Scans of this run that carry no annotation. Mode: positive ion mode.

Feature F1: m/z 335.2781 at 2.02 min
+++ (> 50 %): 85.1042 / 107.0738 / 135.0081 / 137.0555 / 141.0855 / 179.0644 / 183.0286 / 183.0582 / 183.1497 / 187.0499 / 193.0849 / 195.1197 / 211.2012 / 227.0608 / 236.9776 / 247.0220 / 256.0868 / 285.0260 / 293.1688 / 294.2045 / 309.0639 / 311.0137
++ (15–50 %): 133.0816 / 141.1635 / 151.1116 / 181.0892 / 198.1481 / 311.0417

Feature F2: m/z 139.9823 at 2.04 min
+++ (> 50 %): 139.9816
++ (15–50 %): 95.0827 / 97.0631 / 98.9558 / 121.9714 / 126.9628
+ (≤ 15 %): 79.0164 / 81.9448 / 84.0274 / 111.0789 / 116.9672 / 117.9778 / 121.0298 / 121.0990 / 123.0804

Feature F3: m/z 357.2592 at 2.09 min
+++ (> 50 %): 357.2574
++ (15–50 %): 109.0993 / 137.0602 / 159.0908 / 185.0838 / 197.0555 / 197.0834 / 215.0280 / 223.0852 / 225.1208 / 270.0671 / 271.1332 / 277.1171 / 289.0577 / 298.0291 / 331.2140 / 355.0777 / 355.2859
+ (≤ 15 %): 165.0917 / 183.0582 / 197.0276 / 212.1499 / 240.9914 / 242.0573 / 244.0284 / 257.1091 / 313.2053 / 330.1223

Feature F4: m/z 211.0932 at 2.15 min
+++ (> 50 %): 93.0332 / 93.0734 / 99.0389 / 105.0306 / 107.0820 / 109.0661 / 123.0451 / 140.9675 / 141.1776 / 149.0658 / 151.0799 / 153.0908 / 155.0545 / 155.0718 / 159.1108 / 171.1040 / 175.1515 / 194.9486 / 195.1008 / 195.1207 / 198.1034 / 200.0613 / 200.9903
++ (15–50 %): 99.0804 / 131.0892 / 135.1213 / 143.9931 / 193.1220

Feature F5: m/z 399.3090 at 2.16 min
+++ (> 50 %): 399.3113
++ (15–50 %): 101.1012 / 137.0997 / 183.1002 / 183.1309 / 185.0379 / 200.0810 / 201.0862 / 209.0256 / 212.0920 / 221.1120 / 223.0982 / 223.1268 / 228.0895 / 236.0665 / 242.1377 / 252.0088 / 266.1544 / 268.1527 / 273.0680 / 289.0206 / 297.1615 / 298.1837 / 299.1694 / 329.1117 / 371.0930 / 372.2467 / 383.2196

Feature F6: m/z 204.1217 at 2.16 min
+++ (> 50 %): 123.0791 / 125.1000 / 143.0024 / 149.0245 / 169.0851 / 178.0470 / 179.1123 / 181.0010 / 204.1185
++ (15–50 %): 93.0677 / 109.0329 / 114.0911 / 124.9911 / 125.0556 / 139.1089 / 140.9864 / 147.0025 / 147.8691 / 149.0973 / 151.0750 / 160.9997 / 161.0476 / 183.0260 / 186.0832 / 186.9493 / 187.0988 / 189.1056 / 193.0546

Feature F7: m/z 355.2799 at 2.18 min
+++ (> 50 %): 85.0639 / 89.0574 / 189.1302 / 254.0707 / 267.1641 / 355.2817
++ (15–50 %): 142.1289 / 149.0197 / 159.1209 / 166.1228 / 181.0866 / 183.0932 / 184.0953 / 195.0985 / 211.0251 / 212.9819 / 218.1070 / 222.9813 / 232.0943 / 268.1658 / 268.9836 / 291.1640 / 293.1712 / 307.0472 / 328.9675 / 334.0531 / 336.0509 / 336.2769

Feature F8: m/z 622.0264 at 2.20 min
+++ (> 50 %): 622.0272
++ (15–50 %): 165.0790 / 229.9550 / 265.9924 / 289.0782 / 407.2148 / 530.1199
+ (≤ 15 %): 223.9681 / 225.0404 / 227.9305 / 277.1768 / 284.0336 / 285.9533 / 304.8531 / 309.1263 / 317.1478 / 318.0938 / 328.1208 / 329.1010 / 338.1278 / 349.9605 / 350.2395 / 358.0849 / 426.1488 / 430.0647 / 539.9818 / 602.0509 / 608.0510

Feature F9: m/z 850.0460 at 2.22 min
+++ (> 50 %): 808.0021
++ (15–50 %): 451.9477 / 850.0450
+ (≤ 15 %): 165.9409 / 227.9260 / 230.9267 / 245.9393 / 258.9582 / 286.0609 / 321.9274 / 337.9450 / 338.8996 / 379.0320 / 381.0977 / 423.2726 / 429.0140 / 439.0326 / 445.0850 / 517.1503 / 518.5074 / 523.9630 / 568.0480 / 569.3138 / 583.9886 / 595.0325 / 655.9720 / 688.6193 / 725.6057

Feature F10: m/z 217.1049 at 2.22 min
+++ (> 50 %): 137.0975 / 217.1050
++ (15–50 %): 87.0446 / 95.0827 / 102.0329 / 134.9412 / 139.0715 / 141.0927 / 144.0771 / 163.1053 / 173.0706 / 173.0974 / 175.0402 / 175.0779 / 175.1120 / 183.0959 / 186.9330 / 192.9497 / 195.9687 / 199.0896 / 199.1314 / 201.0834
+ (≤ 15 %): 109.0973

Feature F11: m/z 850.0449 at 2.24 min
+++ (> 50 %): 807.9973
++ (15–50 %): 129.0802 / 563.9595 / 675.9776 / 808.9970 / 850.0441
+ (≤ 15 %): 178.9845 / 209.0743 / 222.0293 / 231.1048 / 245.9364 / 256.9639 / 258.0790 / 299.9162 / 309.9627 / 349.0385 / 359.1086 / 374.0169 / 413.1776 / 432.9303 / 454.9361 / 521.5536 / 539.1289 / 561.5229 / 646.0397 / 677.1067 / 677.9761 / 826.4506

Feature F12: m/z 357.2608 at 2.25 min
+++ (> 50 %): 355.2816 / 357.2632
++ (15–50 %): 138.0347 / 167.1106 / 181.0517 / 183.0974 / 187.0226 / 196.8517 / 197.0794 / 197.1168 / 199.0979 / 201.0720 / 211.0394 / 225.1046 / 235.0992 / 244.9142 / 252.1318 / 264.0503 / 270.0441 / 280.8860 / 286.2792 / 295.2009 / 317.7284 / 339.2837 / 341.1942 / 353.1696 / 355.1787 / 355.2050

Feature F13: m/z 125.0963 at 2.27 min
+++ (> 50 %): 125.0929
++ (15–50 %): 84.9593 / 90.0224 / 93.0331 / 97.1035 / 105.0265 / 107.0840 / 113.0528

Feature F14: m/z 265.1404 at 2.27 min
+++ (> 50 %): 109.1026 / 265.1414
++ (15–50 %): 83.0842 / 93.0676 / 107.0676 / 108.0800 / 123.0794 / 132.0560 / 137.1276 / 149.0584 / 149.0936 / 157.0835 / 165.0941 / 173.0946 / 191.0789 / 193.1041 / 201.1480 / 207.1051 / 214.1176 / 224.0957 / 238.0529 / 244.0966 / 247.0500 / 247.0906 / 247.1499 / 248.0477 / 249.1166 / 249.1417

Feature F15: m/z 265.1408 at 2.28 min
+++ (> 50 %): 82.0275 / 111.0473 / 151.0969 / 167.0694 / 175.1066 / 183.1012 / 204.9952 / 206.0868 / 207.0612 / 208.0780 / 209.1214 / 210.9383 / 213.0774
++ (15–50 %): 79.0181 / 83.0842 / 95.0826 / 101.0571 / 149.0972 / 167.1054 / 174.1005 / 211.0971 / 246.1821 / 247.1344 / 248.0446 / 249.1135 / 249.1449 / 254.0451 / 263.1368

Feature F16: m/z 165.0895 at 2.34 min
+++ (> 50 %): 149.0190 / 165.0910
++ (15–50 %): 84.9612 / 109.0391 / 123.0804 / 123.9664 / 130.0080 / 137.0974 / 138.0418 / 140.9911 / 141.9796 / 149.0464
+ (≤ 15 %): 95.1195 / 109.0910

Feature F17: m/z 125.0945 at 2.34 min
+++ (> 50 %): 84.9631 / 102.0248 / 102.9728 / 125.0954
++ (15–50 %): 96.0856 / 97.1016 / 107.0820

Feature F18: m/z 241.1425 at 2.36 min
+++ (> 50 %): 99.0435 / 137.0625 / 155.0677 / 172.1023 / 181.1749 / 195.1013 / 218.0424 / 241.1395
++ (15–50 %): 91.0534 / 96.0895 / 97.0644 / 109.1014 / 113.0593 / 123.0429 / 141.0926 / 153.0484 / 159.1008 / 169.1549 / 181.0530 / 181.0923 / 181.1214 / 183.0260 / 186.1158 / 199.0924 / 205.1320 / 223.1371 / 230.0906 / 232.1245

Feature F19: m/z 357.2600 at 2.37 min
+++ (> 50 %): 183.1024 / 355.2825 / 357.2588
++ (15–50 %): 95.0846 / 105.0714 / 118.0447 / 123.0429 / 153.0903 / 161.1309 / 166.0561 / 166.0945 / 167.0387 / 177.0853 / 184.0575 / 184.1034 / 197.1141 / 207.0327 / 209.0809 / 211.0539 / 216.1385 / 217.0689 / 237.1124 / 238.0592 / 266.1090 / 295.0542 / 303.1268 / 317.1866 / 338.0802

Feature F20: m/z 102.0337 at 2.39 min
+++ (> 50 %): 88.0218 / 97.0318
++ (15–50 %): 79.0144 / 91.0268
+ (≤ 15 %): 97.0918

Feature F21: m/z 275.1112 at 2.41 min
+++ (> 50 %): 275.1086
++ (15–50 %): 93.0696 / 118.9450 / 125.0934 / 129.0600 / 130.9983 / 133.0908 / 144.0647 / 153.0928 / 199.2271 / 201.1595 / 210.1481 / 215.1372 / 216.1210 / 217.1012 / 228.1562 / 229.0725 / 230.1419 / 233.0675 / 241.1057 / 241.1413 / 243.0264 / 251.0409 / 252.1730 / 257.0613 / 257.2462 / 259.1144 / 266.1090

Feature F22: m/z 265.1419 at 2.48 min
+++ (> 50 %): 265.1399
++ (15–50 %): 95.0839 / 121.0596 / 163.1078 / 166.0869 / 167.0876 / 178.0762 / 189.1265 / 203.1097 / 205.0466 / 211.1406 / 223.1743 / 249.1127
+ (≤ 15 %): 95.0478 / 123.0914 / 149.0949 / 149.1338 / 159.0783 / 160.1080 / 161.0956 / 166.9052 / 202.1617 / 205.0808 / 213.1414 / 226.0644 / 229.1266 / 231.0143 / 236.1277

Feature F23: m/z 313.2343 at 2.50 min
+++ (> 50 %): 313.2351
+ (≤ 15 %): 85.0236 / 93.0715 / 102.0509 / 112.0869 / 127.1183 / 151.0408 / 167.0670 / 174.1138 / 197.1309 / 200.0895 / 207.1364 / 211.0973 / 213.0979 / 216.1472 / 217.2242 / 225.1038 / 225.2670 / 229.1116 / 239.1002 / 249.0196 / 259.0957 / 293.1708 / 295.0918 / 295.1949 / 297.1513 / 297.1790 / 311.6768

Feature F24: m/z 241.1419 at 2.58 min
+++ (> 50 %): 241.1402
++ (15–50 %): 84.0802 / 93.0715 / 95.0536 / 96.0427 / 99.0843 / 101.0592 / 109.0993 / 126.1026 / 126.9703 / 139.1276 / 161.1308 / 162.1013 / 163.1077 / 181.0875 / 191.0543 / 191.0790 / 195.1317 / 197.1363 / 205.0878 / 207.1417 / 208.0981 / 219.0444 / 223.1306 / 224.1017 / 224.1230 / 225.1453 / 236.8092

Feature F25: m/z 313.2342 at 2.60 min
+++ (> 50 %): 297.1541 / 313.2343
++ (15–50 %): 151.0407 / 177.1170 / 293.1347 / 305.1792
+ (≤ 15 %): 103.0373 / 107.0450 / 123.0834 / 131.0687 / 144.1099 / 170.0842 / 191.1120 / 191.1368 / 200.1034 / 212.1673 / 215.1400 / 216.1208 / 223.0940 / 230.1236 / 233.1675 / 234.0822 / 275.1481 / 279.1395 / 296.1787 / 297.0757 / 297.1259 / 311.2018

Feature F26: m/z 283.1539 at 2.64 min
+++ (> 50 %): 283.1513
++ (15–50 %): 99.0435 / 129.0876 / 177.1091 / 225.1103 / 247.1377 / 265.1409 / 267.1579
+ (≤ 15 %): 107.0862 / 112.0898 / 132.0836 / 141.0832 / 150.0945 / 151.0359 / 151.1141 / 162.9479 / 167.0656 / 211.0106 / 221.0529 / 221.1150 / 222.1105 / 236.1050 / 246.1635 / 249.1554 / 251.0952 / 267.1352 / 267.2647 / 281.1314

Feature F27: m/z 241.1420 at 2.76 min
+++ (> 50 %): 241.1390
++ (15–50 %): 101.0592 / 107.0882 / 111.0809 / 113.0593 / 121.0662 / 133.1022 / 135.0817 / 147.0845 / 153.0926 / 155.0707 / 169.0506 / 177.1435 / 179.1147 / 181.0493 / 195.1040 / 195.1929 / 197.1162 / 199.0641 / 199.0936 / 205.1209 / 209.1750 / 215.0613 / 222.1675 / 225.1165 / 225.1509 / 230.0694 / 239.0356

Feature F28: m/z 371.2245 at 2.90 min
+++ (> 50 %): 133.0915 / 137.0954 / 191.1411 / 209.1536 / 371.2280
++ (15–50 %): 89.0589 / 90.0658 / 123.0428 / 125.0629 / 129.0938 / 135.0797 / 137.0614 / 151.1079 / 173.1287 / 177.0588 / 177.1110 / 191.0488 / 199.1147 / 210.0701 / 210.1144 / 232.0850 / 253.1587 / 261.0641 / 281.1192 / 291.0939 / 293.1604 / 355.1974 / 369.2217

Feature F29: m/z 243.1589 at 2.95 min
+++ (> 50 %): 109.0619 / 149.0963 / 207.1380 / 209.1548
++ (15–50 %): 83.0897 / 93.0671 / 97.0624 / 99.0452 / 100.0504 / 109.1034 / 111.0411 / 121.1011 / 127.0779 / 143.0887 / 147.1230 / 153.0853 / 156.0636 / 169.0850 / 179.1122 / 183.1039 / 187.0797 / 197.0470 / 203.1125 / 212.1470 / 223.1504 / 225.1118 / 226.0942 / 234.0974

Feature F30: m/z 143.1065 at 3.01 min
+++ (> 50 %): 81.0706 / 107.0882 / 125.0944 / 127.0442 / 143.1090
++ (15–50 %): 84.9594 / 95.0846 / 97.0996 / 97.9910 / 109.0660
+ (≤ 15 %): 134.0442

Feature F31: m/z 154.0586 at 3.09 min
+++ (> 50 %): 154.0580
++ (15–50 %): 83.0842 / 93.0331 / 95.0536 / 95.0857 / 107.0829 / 109.0706 / 109.0993 / 109.1159 / 111.0798 / 113.9594 / 119.0816 / 121.0467 / 123.0450 / 124.0527 / 125.0966 / 127.0362 / 131.0528 / 131.9716 / 134.0258 / 135.0788 / 137.0578 / 137.0941 / 141.0218 / 141.0501 / 142.0482
+ (≤ 15 %): 93.0696 / 97.0977

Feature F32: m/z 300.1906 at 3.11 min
+++ (> 50 %): 300.1909
++ (15–50 %): 82.0672 / 111.0830 / 125.0592 / 125.0956 / 149.1046 / 171.0762 / 177.0562 / 183.0755 / 183.1039 / 193.1291 / 194.1554 / 200.1000 / 211.0654 / 228.1195 / 237.1626 / 238.1832 / 240.1711 / 249.1105 / 249.2109 / 256.1904 / 257.2448 / 265.1822 / 268.1313 / 272.0833 / 283.1962 / 284.1934 / 298.1632

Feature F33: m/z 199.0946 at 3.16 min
+++ (> 50 %): 140.0492 / 199.0918
++ (15–50 %): 84.0455 / 94.0733 / 111.1143 / 113.0570 / 123.0493 / 125.0599 / 137.9645 / 139.0746 / 139.1111 / 143.1020 / 147.0530 / 153.0925 / 153.1294 / 155.0697 / 156.1380 / 163.1101 / 167.0308 / 169.1185 / 178.0892 / 180.1100 / 181.0516 / 181.0810 / 181.1233 / 182.0835 / 183.1043 / 187.0605

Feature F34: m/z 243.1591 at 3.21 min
+++ (> 50 %): 101.0608 / 113.0592 / 161.0955 / 183.0984 / 207.1406 / 225.1432 / 227.1354
++ (15–50 %): 88.0415 / 93.0740 / 96.0934 / 99.0433 / 125.1008 / 127.1182 / 133.1022 / 143.1091 / 151.1102 / 152.0932 / 171.0580 / 179.1133 / 185.1217 / 185.1595 / 189.1157 / 192.1110 / 208.1048 / 209.1547 / 219.1549 / 224.1245 / 225.1077

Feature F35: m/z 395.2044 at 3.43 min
+++ (> 50 %): 395.2050
++ (15–50 %): 205.1310 / 206.1315 / 211.0919 / 393.1902
+ (≤ 15 %): 89.0603 / 99.0844 / 149.0998 / 152.0246 / 175.1463 / 178.0975 / 179.0698 / 187.0908 / 188.1010 / 210.1173 / 212.0909 / 225.1490 / 233.0827 / 245.0698 / 264.0748 / 283.1715 / 341.1798 / 343.1104 / 351.2187 / 377.2345 / 377.3263 / 393.1450 / 393.2256

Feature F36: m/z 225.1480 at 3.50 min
+++ (> 50 %): 225.1472
++ (15–50 %): 99.0453 / 109.0993 / 111.0809 / 119.0859 / 121.0683 / 121.1005 / 125.0622 / 127.0039 / 127.1139 / 137.0986 / 149.0979 / 163.1078 / 165.1402 / 166.1355 / 167.0721 / 169.0540 / 173.0921 / 173.1309 / 181.0838 / 181.1213 / 207.1355 / 208.1293 / 209.1207 / 209.1546 / 214.1148 / 216.0507 / 217.0835

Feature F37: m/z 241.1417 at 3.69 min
+++ (> 50 %): 241.1413
++ (15–50 %): 83.0879 / 86.0624 / 93.0734 / 94.0638 / 107.0450 / 117.0510 / 125.1012 / 143.0855 / 144.0823 / 145.1092 / 154.1249 / 157.0811 / 163.1154 / 165.1248 / 167.1158 / 173.1156 / 177.1223 / 183.1517 / 194.0890 / 195.1595 / 199.0727 / 200.1287 / 221.0853 / 222.0826 / 223.1303 / 224.1711 / 229.1006

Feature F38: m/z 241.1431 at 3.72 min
+++ (> 50 %): 223.1337 / 241.1405
++ (15–50 %): 81.0331 / 93.0706 / 99.0435 / 125.0967 / 129.0513 / 130.0557 / 135.1191 / 145.1086 / 147.1147 / 155.1129 / 161.1335 / 163.0799 / 180.0955 / 181.0880 / 183.1029 / 183.1493 / 186.1348 / 198.0699 / 198.1622 / 202.0967 / 207.0972 / 207.1387 / 222.1527 / 223.1011 / 223.1754 / 225.1120

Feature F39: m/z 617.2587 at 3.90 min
+++ (> 50 %): 617.2592
++ (15–50 %): 207.1014 / 615.2418
+ (≤ 15 %): 91.0572 / 145.0931 / 162.1267 / 168.0964 / 171.1084 / 175.1186 / 217.1128 / 229.0615 / 247.1334 / 265.1445 / 266.1490 / 277.1680 / 291.1436 / 317.1746 / 351.1850 / 363.1056 / 407.1264 / 461.6735 / 517.6656 / 545.3416 / 579.2371 / 594.4747 / 599.3512 / 614.3738 / 615.4460

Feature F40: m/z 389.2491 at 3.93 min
+++ (> 50 %): 389.2511
++ (15–50 %): 387.2371
+ (≤ 15 %): 109.1038 / 116.0701 / 149.0254 / 187.1532 / 188.0845 / 193.1208 / 202.0683 / 208.1469 / 225.1901 / 227.1656 / 233.1496 / 238.0898 / 238.1113 / 245.1414 / 263.2272 / 265.0851 / 270.1552 / 278.1704 / 285.1441 / 309.2197 / 310.1237 / 353.2593 / 354.2240 / 360.2548 / 369.1411 / 371.1872

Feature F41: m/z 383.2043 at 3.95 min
+++ (> 50 %): 121.1055 / 127.0756 / 127.1175 / 211.1306 / 367.2590 / 381.1892 / 381.2238 / 383.2025
++ (15–50 %): 99.0494 / 106.0518 / 109.0661 / 113.0592 / 123.0423 / 141.0713 / 155.0842 / 168.9816 / 175.1108 / 182.0616 / 205.1263 / 213.1297 / 229.0783 / 239.1566 / 251.0848 / 329.1909 / 347.2152 / 349.2567 / 351.2356 / 363.2207

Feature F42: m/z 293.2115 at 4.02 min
+++ (> 50 %): 99.0830 / 109.0682 / 115.0806 / 125.0948 / 136.0751 / 140.0649 / 142.0814 / 143.1070 / 145.0518 / 147.0797 / 151.1107 / 157.1035 / 181.0827 / 181.1232 / 193.1201 / 195.0679 / 217.1538 / 222.0975 / 266.1478 / 275.1971 / 276.1615 / 277.1855 / 277.2097 / 291.2249 / 293.2139
++ (15–50 %): 165.1427 / 189.1356 / 223.1297

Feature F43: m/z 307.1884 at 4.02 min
+++ (> 50 %): 159.1157 / 307.1916
++ (15–50 %): 89.0574 / 95.0885 / 99.0527 / 109.1020 / 123.0789 / 124.0372 / 127.0719 / 137.0927 / 143.1093 / 161.0982 / 163.1078 / 165.0533 / 165.0942 / 187.1450 / 198.1145 / 209.1161 / 219.1181 / 229.0814 / 229.1024 / 233.0977 / 233.1767 / 245.0854 / 255.1777 / 271.1910 / 283.7085 / 291.1605

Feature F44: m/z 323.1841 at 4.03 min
+++ (> 50 %): 117.0919 / 119.0871 / 127.1123 / 153.0164 / 192.1369 / 238.1061 / 261.1729 / 265.1498 / 279.1677 / 305.1729 / 305.2090 / 306.2064 / 307.1902 / 321.1656 / 323.1806
++ (15–50 %): 115.0827 / 126.1160 / 155.1040 / 169.0799 / 207.2015 / 218.1334 / 240.1003 / 241.1086 / 241.1518 / 245.2006 / 257.8140 / 280.1136 / 288.2109

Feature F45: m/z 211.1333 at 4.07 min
+++ (> 50 %): 99.0718 / 109.1007 / 117.0101 / 147.1163 / 167.0746 / 178.0734 / 193.1584 / 195.0984
++ (15–50 %): 83.0842 / 93.0676 / 105.0672 / 111.0830 / 119.0792 / 127.0778 / 128.0771 / 128.1108 / 129.0689 / 133.0998 / 139.0456 / 150.1259 / 151.1095 / 152.0417 / 153.0877 / 154.0954 / 190.0745 / 194.1176 / 199.0811 / 209.0858

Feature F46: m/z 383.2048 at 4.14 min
+++ (> 50 %): 99.0443 / 153.0570 / 381.1931
++ (15–50 %): 109.1045 / 115.0797 / 120.0641 / 121.0682 / 123.0406 / 138.1351 / 155.1021 / 175.0487 / 177.1302 / 179.0616 / 201.1565 / 211.1394 / 229.1444 / 232.1697 / 241.1918 / 249.0883 / 249.1134 / 301.2465 / 304.1415 / 327.6631 / 340.1190 / 341.0619 / 347.2532 / 355.1173 / 383.2033

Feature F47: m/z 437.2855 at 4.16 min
+++ (> 50 %): 437.2871
++ (15–50 %): 435.2354 / 435.2692
+ (≤ 15 %): 89.0742 / 97.0291 / 109.1076 / 123.1231 / 141.0500 / 143.1031 / 168.0757 / 195.0734 / 195.9852 / 209.1117 / 210.0788 / 245.1518 / 251.1599 / 258.2291 / 260.1687 / 274.1498 / 299.2039 / 328.1601 / 329.2125 / 338.6578 / 342.1901 / 348.6770 / 401.2304 / 417.2611 / 419.2784

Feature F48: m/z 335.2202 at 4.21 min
+++ (> 50 %): 335.2168
++ (15–50 %): 111.0816 / 159.0406 / 185.1297 / 224.1523 / 249.1449 / 277.1747 / 315.2491 / 317.2069 / 319.1910 / 333.1671
+ (≤ 15 %): 87.0426 / 121.0661 / 127.0756 / 137.0635 / 163.0798 / 178.0867 / 179.0537 / 184.0170 / 191.1065 / 195.0928 / 229.0994 / 233.0917 / 236.1061 / 266.0894 / 276.1977 / 324.6581 / 333.2026

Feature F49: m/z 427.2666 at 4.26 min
+++ (> 50 %): 93.0691 / 275.1708 / 425.2195 / 425.2805 / 427.2655
++ (15–50 %): 107.0856 / 109.0674 / 129.0916 / 131.1075 / 143.1118 / 145.1040 / 153.0927 / 165.0886 / 172.1414 / 209.1511 / 210.1250 / 219.1398 / 225.1092 / 228.1060 / 233.1171 / 254.1087 / 261.1156 / 377.2304 / 393.2621 / 402.1133 / 425.1700 / 425.2459 / 425.2507

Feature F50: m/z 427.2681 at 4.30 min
+++ (> 50 %): 143.1053 / 149.0934 / 179.1095 / 324.1386 / 375.2583 / 377.2662 / 395.2996 / 409.2568 / 411.2198 / 427.2667
++ (15–50 %): 81.0688 / 127.0756 / 137.0984 / 163.1078 / 175.0766 / 177.1249 / 181.0496 / 222.0973 / 227.1642 / 228.1164 / 233.0824 / 317.8842 / 341.1256 / 391.2430 / 407.1496 / 408.2400 / 424.7090 / 425.2209

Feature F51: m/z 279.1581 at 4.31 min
+++ (> 50 %): 149.0235 / 279.1596
++ (15–50 %): 93.0685 / 96.0427 / 97.0996 / 111.1188 / 113.0613 / 135.1174 / 140.1119 / 143.1045 / 151.1115 / 156.1033 / 163.1483 / 167.0360 / 171.0995 / 175.1487 / 179.1015 / 185.0783 / 202.0485 / 203.0784 / 216.1207 / 219.1444 / 221.1266 / 225.1475 / 245.1257 / 245.2129 / 263.1594 / 277.1202

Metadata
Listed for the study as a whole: Homo sapiens, environmental samples
Mass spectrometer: maXis
Preparation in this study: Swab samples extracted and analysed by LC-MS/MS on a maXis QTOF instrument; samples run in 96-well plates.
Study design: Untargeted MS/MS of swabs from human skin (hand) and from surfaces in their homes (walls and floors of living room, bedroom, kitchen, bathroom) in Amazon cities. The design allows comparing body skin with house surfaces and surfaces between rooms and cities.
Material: house floor surface
Data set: Amazon skin and environmental samples
